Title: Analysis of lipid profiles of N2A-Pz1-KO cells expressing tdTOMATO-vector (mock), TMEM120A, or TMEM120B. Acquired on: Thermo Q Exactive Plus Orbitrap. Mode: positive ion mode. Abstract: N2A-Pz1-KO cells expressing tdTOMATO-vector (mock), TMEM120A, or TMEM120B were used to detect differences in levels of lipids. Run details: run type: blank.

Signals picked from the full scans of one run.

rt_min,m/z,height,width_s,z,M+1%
7.82,309.2056,3.1e4,5,-,-
7.82,338.3411,1.9e4,10,-,-
7.82,303.2162,1.6e4,37,-,-
7.82,552.1926,1.5e4,8,-,-
7.82,331.2473,1.5e4,9,-,-
7.82,414.2396,1.4e4,8,-,-
7.82,486.2596,1.4e4,17,-,-
7.82,354.2997,1.4e4,3,-,-
7.82,303.3081,2.5e4,15,-,-
7.82,441.1596,1.8e4,11,-,-
7.82,379.1145,1.7e4,18,-,-
7.82,306.2910,1.7e4,17,-,-
7.82,308.2062,1.4e4,8,-,-
7.82,334.2218,1.4e4,4,-,-
7.83,514.3497,4.6e4,20,-,-
7.83,441.1961,4.3e4,16,-,-
7.83,317.2681,2.7e4,15,-,-
7.83,379.1510,2.7e4,20,-,-
7.83,377.1914,2.0e4,13,-,-
7.83,391.1636,1.9e4,10,-,-
7.83,402.2844,1.4e4,5,-,-
7.83,655.9975,1.4e4,4,-,-
7.83,353.2294,1.4e4,16,-,-
7.84,311.2039,4.8e4,23,-,-
7.84,374.1592,4.5e4,20,-,-
7.84,551.1892,4.3e4,13,-,-
7.84,393.1289,2.8e4,18,-,-
7.84,311.2205,2.2e4,20,-,-
7.84,428.3366,1.8e4,28,-,-
7.84,358.2007,1.7e4,12,-,-
7.84,456.3314,1.5e4,23,-,-
7.84,321.2418,1.4e4,17,-,-
7.85,325.1977,4.0e4,32,-,-
7.85,336.2374,2.3e4,35,-,-
7.85,374.2895,1.8e4,29,-,-
7.85,355.1532,1.8e4,18,-,-
7.86,350.2895,2.8e4,36,-,-
7.86,309.2418,2.4e4,17,-,-
7.86,312.1291,2.1e4,16,-,-
7.86,308.2426,2.1e4,42,-,-
7.86,370.1852,1.9e4,6,-,-
7.86,341.1406,1.8e4,29,-,-
7.86,652.3093,1.7e4,12,-,-
7.86,303.1950,1.3e4,5,-,-
7.87,372.2162,5.6e4,26,-,-
7.87,315.1560,5.2e4,27,1,25
7.87,316.1936,4.5e4,16,-,-
7.87,471.3058,2.6e4,13,-,-
7.87,357.1690,2.5e4,11,-,-
7.87,315.1948,1.9e4,6,-,-
7.87,458.3467,1.4e4,3,-,-
7.88,309.2057,3.8e4,10,-,-
7.88,372.1353,3.6e4,18,-,-
7.88,328.2169,2.4e4,16,-,-
7.88,327.2523,2.4e4,19,-,-
7.88,470.3679,1.7e4,7,-,-
7.88,339.2500,1.4e4,5,-,-
7.89,302.2321,2.9e4,57,-,-
7.89,457.2898,2.8e4,13,-,-
7.89,456.2737,2.1e4,26,-,-
7.89,414.3571,1.9e4,21,-,-
7.89,340.2840,1.8e4,17,-,-
7.89,436.2533,1.5e4,9,-,-
7.89,309.1479,1.5e4,9,-,-
7.89,473.3764,1.4e4,2,-,-
7.89,358.2582,2.8e4,35,-,-
7.89,343.1310,2.6e4,6,-,-
7.89,489.9609,2.1e4,13,-,-
7.89,444.2374,2.1e4,15,-,-
7.89,386.1953,1.8e4,6,-,-
7.89,338.3022,1.5e4,9,-,-
7.89,414.2844,1.5e4,9,-,-
7.90,388.3414,2.8e4,68,-,-
7.90,432.3312,1.6e4,17,-,-
7.90,377.3448,1.4e4,5,-,-
7.91,321.1489,2.7e4,14,-,-
7.91,388.3202,2.6e4,17,-,-
7.91,309.1818,1.8e4,22,-,-
7.91,353.1375,1.6e4,11,-,-
7.91,544.8280,1.5e4,3,-,-
7.92,515.9953,1.7e4,2,-,-
7.93,392.3362,3.9e4,39,-,-
7.93,438.3417,2.3e4,13,-,-
7.93,414.3208,1.9e4,20,-,-
7.93,354.0973,1.6e4,7,-,-
7.93,410.3469,1.5e4,10,-,-
7.94,386.2530,5.5e4,46,-,-
7.94,338.2320,2.5e4,23,-,-
7.94,315.0924,2.3e4,18,-,-
7.94,355.2833,2.1e4,18,-,-
7.94,371.3147,1.7e4,4,-,-
7.94,340.2687,1.4e4,5,-,-
7.95,413.2291,5.3e4,17,-,-
7.95,500.3339,5.1e4,18,-,-
7.95,328.2110,2.6e4,11,-,-
7.95,501.4077,2.3e4,16,-,-
7.95,400.1665,2.2e4,11,-,-
7.95,515.3531,2.1e4,14,-,-
7.95,519.9894,2.1e4,16,-,-
7.95,402.3208,2.0e4,31,-,-
7.95,315.2525,1.7e4,23,-,-
7.95,480.9428,1.7e4,8,-,-
7.95,364.2837,1.5e4,4,-,-
7.95,376.2688,1.4e4,7,-,-
7.95,332.1192,5.7e4,13,-,-
7.95,372.2350,2.7e4,26,-,-
7.95,372.3101,2.5e4,40,-,-
7.95,617.9783,2.1e4,14,-,-
7.95,323.2192,1.7e4,7,-,-
7.96,337.0742,3.1e4,13,-,-
7.96,589.9468,2.9e4,34,-,-
7.96,460.8575,2.7e4,12,-,-
7.96,305.2108,2.3e4,32,-,-
7.96,565.9461,2.1e4,5,-,-
7.96,381.2822,1.8e4,7,-,-
7.96,655.0004,1.7e4,4,-,-
7.96,430.3157,1.3e4,5,-,-
7.97,459.3548,4.0e4,11,-,-
7.97,438.3767,3.2e4,12,-,-
7.97,517.9923,2.5e4,26,-,-
7.97,377.2162,2.3e4,25,-,-
7.97,353.2293,1.9e4,6,-,-
7.97,377.3449,1.6e4,3,-,-
7.97,888.7405,1.6e4,5,-,-
7.97,329.2678,1.5e4,6,-,-
7.98,463.9267,5.7e4,21,-,-
7.98,472.8376,4.8e4,21,-,-
7.98,360.3183,2.6e4,27,-,-
7.98,524.4778,2.4e4,8,-,-
7.98,538.4934,2.4e4,12,-,-
7.98,327.1942,2.1e4,20,-,-
7.98,328.2839,2.0e4,9,-,-
7.98,523.8998,1.7e4,7,-,-
7.99,352.2687,5.3e4,25,-,-
7.99,384.3100,2.8e4,15,-,-
7.99,404.3349,2.7e4,29,-,-
7.99,358.2006,2.5e4,13,-,-
7.99,325.2348,2.4e4,6,-,-
7.99,346.2945,2.2e4,25,-,-
7.99,352.1596,1.7e4,20,-,-
8.00,476.9487,5.5e4,19,-,-
8.00,344.1040,4.7e4,22,-,-
8.00,398.3257,4.1e4,8,-,-
8.00,465.9237,3.0e4,7,-,-
8.00,362.2530,3.0e4,37,-,-
8.00,373.2193,2.8e4,26,-,-
8.00,436.8861,1.5e4,6,-,-
8.01,438.8756,4.7e4,12,-,-
8.01,544.8279,2.3e4,4,-,-
8.01,322.9155,2.3e4,15,-,-
8.01,388.3202,2.1e4,6,-,-
8.02,342.2269,3.5e4,11,-,-
8.02,318.2269,2.4e4,14,-,-
8.02,386.2893,2.2e4,26,-,-
8.02,329.1714,1.8e4,4,-,-
8.02,354.2478,1.7e4,5,-,-
8.02,446.3103,1.3e4,4,-,-
8.02,386.2317,4.0e4,7,-,-
8.02,314.2320,3.7e4,15,-,-
8.02,433.2669,3.2e4,20,-,-
8.02,408.3675,2.7e4,7,-,-
8.02,309.2781,2.1e4,10,-,-
8.02,474.8346,1.7e4,4,-,-
8.02,398.2893,1.7e4,3,-,-
8.03,348.3099,3.7e4,12,-,-
8.03,474.9517,2.9e4,16,-,-
8.03,346.1619,2.5e4,22,-,-
8.03,356.2060,2.2e4,10,-,-
8.03,374.9072,1.9e4,7,-,-
8.03,375.1562,1.9e4,4,-,-
8.03,603.2552,1.8e4,4,-,-
8.03,368.2788,1.8e4,36,-,-
8.03,340.9690,1.7e4,7,-,-
8.03,591.2496,1.7e4,3,-,-
8.03,416.2999,1.6e4,11,-,-
8.03,366.9765,1.6e4,2,-,-
8.03,471.8438,1.6e4,7,-,-
8.03,597.8993,1.4e4,4,-,-
8.04,439.2278,5.4e4,23,-,-
8.04,488.9227,4.9e4,19,-,-
8.04,308.1850,4.2e4,9,-,-
8.04,740.4314,3.5e4,10,-,-
8.04,348.2738,2.6e4,14,-,-
8.04,884.5916,2.0e4,4,-,-
8.04,372.3466,1.9e4,7,-,-
8.04,369.1687,1.8e4,7,-,-
8.04,338.2532,1.7e4,6,-,-
8.04,376.2688,1.6e4,3,-,-
8.05,512.9019,4.0e4,20,-,-
8.05,352.3202,3.1e4,19,-,-
8.05,319.2259,2.4e4,15,-,-
8.05,407.0442,2.3e4,16,-,-
8.05,593.9046,2.1e4,8,-,-
8.05,365.1912,2.1e4,7,-,-
8.05,400.3050,2.0e4,22,-,-
8.05,332.1148,1.9e4,8,-,-
8.05,390.2841,1.8e4,9,-,-
8.05,384.2734,1.7e4,4,-,-
8.05,349.2575,1.7e4,5,-,-
8.06,494.9138,3.7e4,16,-,-
